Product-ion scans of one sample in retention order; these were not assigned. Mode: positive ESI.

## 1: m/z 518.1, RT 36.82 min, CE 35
269.1 58
270.1 100

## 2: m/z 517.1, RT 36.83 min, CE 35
269.1 100

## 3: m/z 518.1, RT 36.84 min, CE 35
269.2 66
270.1 100

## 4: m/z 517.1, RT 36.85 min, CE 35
269.1 100

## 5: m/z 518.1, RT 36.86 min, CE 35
269.2 65
270.1 100

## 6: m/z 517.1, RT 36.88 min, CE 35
269.1 100

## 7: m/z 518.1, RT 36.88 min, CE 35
269.1 58
270.1 100

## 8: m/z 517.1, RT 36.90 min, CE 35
269.1 100

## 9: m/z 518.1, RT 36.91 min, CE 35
269.1 59
270.1 100

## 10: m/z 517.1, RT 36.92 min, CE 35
269.1 100

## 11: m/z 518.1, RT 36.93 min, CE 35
269.2 65
270.1 100

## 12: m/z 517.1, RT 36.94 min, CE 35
269.1 100

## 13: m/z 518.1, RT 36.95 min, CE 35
269.2 67
270.1 100

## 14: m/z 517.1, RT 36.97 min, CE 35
269.1 100

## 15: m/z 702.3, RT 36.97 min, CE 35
339.1 6
357.1 31
359.2 8
380.2 6
413.1 35
415.2 14
505.2 9
517.2 24
573.1 100
613.3 24

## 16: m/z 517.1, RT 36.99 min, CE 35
269.1 100

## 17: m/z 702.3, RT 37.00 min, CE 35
339.2 5
357.1 30
359.1 8
380.2 5
413.2 37
415.1 14
505.2 11
517.2 23
573.2 100
613.3 22

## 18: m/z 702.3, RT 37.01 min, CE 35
339.1 6
345.2 4
357.2 31
359.1 9
380.3 5
413.2 37
415.2 14
505.2 10
517.2 25
573.1 100
613.3 22
634.2 4
646.2 5
684.3 4

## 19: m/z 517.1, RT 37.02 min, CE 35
269.1 100

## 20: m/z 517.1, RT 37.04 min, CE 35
269.1 100

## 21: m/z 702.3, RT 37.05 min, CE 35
339.2 5
345.1 4
357.2 31
359.2 8
380.2 5
413.2 35
415.2 15
505.2 12
517.1 24
573.2 100
613.3 23
634.2 4
646.3 4
684.4 5

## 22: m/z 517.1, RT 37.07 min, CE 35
269.1 100

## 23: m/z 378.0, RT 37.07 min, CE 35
310.0 100

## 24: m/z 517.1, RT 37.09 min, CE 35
269.1 100

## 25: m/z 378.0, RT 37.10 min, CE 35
310.0 100

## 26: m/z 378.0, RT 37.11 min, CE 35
310.0 100

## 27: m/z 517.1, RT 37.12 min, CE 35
269.1 100

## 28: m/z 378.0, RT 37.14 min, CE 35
310.0 100

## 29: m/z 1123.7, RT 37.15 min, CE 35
994.6 7
1065.6 100
1105.7 24

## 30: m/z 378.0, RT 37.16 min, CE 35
310.0 100

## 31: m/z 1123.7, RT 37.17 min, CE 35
994.6 7
1065.6 100
1105.6 25

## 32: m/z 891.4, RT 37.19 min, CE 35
363.2 12
405.2 10
463.3 13
535.1 13
547.3 25
563.4 9
619.2 12
629.3 8
635.3 13
647.4 15
661.3 14
689.4 58
705.3 10
715.4 9
719.4 21
745.5 11
747.3 11
758.3 31
761.4 9
771.4 7
773.4 100
789.3 30
819.3 10
829.4 27
831.3 15
845.3 11
857.4 30
873.4 21

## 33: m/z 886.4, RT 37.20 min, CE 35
283.1 5
301.2 5
383.4 10
437.2 6
455.3 12
509.2 24
527.3 10
593.3 10
594.3 7
637.3 23
638.3 10
653.2 7
671.1 9
723.4 12
724.2 7
797.3 37
798.3 26
799.4 11
800.3 6
812.4 5
815.1 6
823.2 5
833.0 16
841.3 100
842.4 62
850.5 8
867.4 9
868.4 17

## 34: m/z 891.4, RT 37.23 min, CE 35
363.1 12
405.2 10
463.1 14
535.3 13
543.3 7
547.3 27
563.4 10
619.3 14
629.3 9
635.4 12
647.3 18
661.3 18
689.3 59
705.4 9
719.4 13
745.4 14
747.4 15
758.4 27
761.3 11
771.3 7
773.3 100
789.4 33
819.4 8
829.3 23
831.5 16
845.4 10
857.4 33
873.3 18

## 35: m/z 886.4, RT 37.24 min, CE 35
283.1 5
301.2 4
383.3 4
437.3 5
455.2 7
509.3 19
527.3 9
593.3 6
594.2 6
637.3 11
638.3 8
671.3 7
723.3 9
724.2 10
755.4 6
756.3 4
757.3 4
797.3 28
798.4 22
799.3 10
800.3 5
815.2 8
832.7 10
833.4 7
841.3 100
842.3 66
867.3 13
868.4 12

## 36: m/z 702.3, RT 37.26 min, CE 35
357.1 27
359.1 7
380.3 6
413.1 48
415.2 17
505.3 5
517.3 12
573.1 100
613.3 23
646.3 7
684.3 5

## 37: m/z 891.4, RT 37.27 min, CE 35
363.1 13
405.2 13
463.2 15
535.2 15
543.4 9
547.3 29
563.2 10
573.3 8
619.4 17
635.3 13
647.2 18
661.3 18
689.3 58
705.3 11
719.3 16
745.3 16
747.3 15
757.5 8
758.3 28
761.3 12
773.3 100
789.3 30
819.4 14
829.3 28
831.3 18
845.4 13
857.5 35
873.3 18

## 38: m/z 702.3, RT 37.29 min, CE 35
345.0 4
357.2 25
359.2 6
380.3 6
413.1 51
415.2 18
517.1 11
573.2 100
613.3 23
646.3 6
684.3 5

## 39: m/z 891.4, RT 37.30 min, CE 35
363.2 12
463.3 16
535.2 15
545.3 8
547.3 31
563.3 12
619.3 12
629.3 10
635.3 13
647.3 19
661.4 18
675.4 8
689.3 58
705.4 10
719.4 16
733.4 9
745.3 13
747.3 15
758.4 24
761.4 14
773.4 100
789.3 29
819.4 22
829.3 27
831.3 14
845.4 16
857.4 25
873.4 20

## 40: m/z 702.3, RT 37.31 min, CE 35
357.1 27
359.1 7
380.2 5
413.1 49
415.2 18
517.2 11
573.2 100
613.2 23
646.2 7
684.3 6

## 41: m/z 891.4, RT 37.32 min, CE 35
363.2 13
405.3 14
463.2 15
535.2 14
543.3 11
547.3 30
619.3 15
629.2 11
631.3 12
635.3 14
647.3 22
661.3 17
663.3 11
689.3 62
719.3 18
731.4 10
745.4 14
747.3 16
758.4 27
761.4 13
773.4 100
789.4 37
819.3 44
829.4 30
831.3 20
845.4 14
857.4 23
873.3 26

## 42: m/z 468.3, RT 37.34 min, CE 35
399.2 100
400.2 28

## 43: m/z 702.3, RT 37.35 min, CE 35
357.1 24
359.1 5
413.1 44
415.1 17
517.1 11
573.2 100
613.3 20
646.3 6
683.4 6
684.3 7

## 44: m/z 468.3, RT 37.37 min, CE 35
399.2 100
400.2 30

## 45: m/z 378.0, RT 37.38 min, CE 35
310.0 100

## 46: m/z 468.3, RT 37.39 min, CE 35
399.2 100
400.2 29

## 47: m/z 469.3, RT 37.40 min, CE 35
399.2 25
400.2 100
401.2 28

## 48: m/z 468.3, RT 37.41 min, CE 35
399.2 100
400.3 29

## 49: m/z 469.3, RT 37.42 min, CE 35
399.2 24
400.2 100
401.2 28

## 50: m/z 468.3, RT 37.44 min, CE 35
399.2 100
400.2 30

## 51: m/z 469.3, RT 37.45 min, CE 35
399.2 25
400.2 100
401.3 29

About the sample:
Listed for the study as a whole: Glycyrrhiza glabra, Glycyrrhiza pallidiflora, Glycyrrhiza uralensis
Instrument: LTQ-FT (Thermo Fisher Scientific)
Sample: tissue: leaf; isolate: KDRI2022_SE34_GU0001; organism: Glycyrrhiza uralensis
Project: Comparison of leaf metabolits among Glycyrrhiza species
Accession: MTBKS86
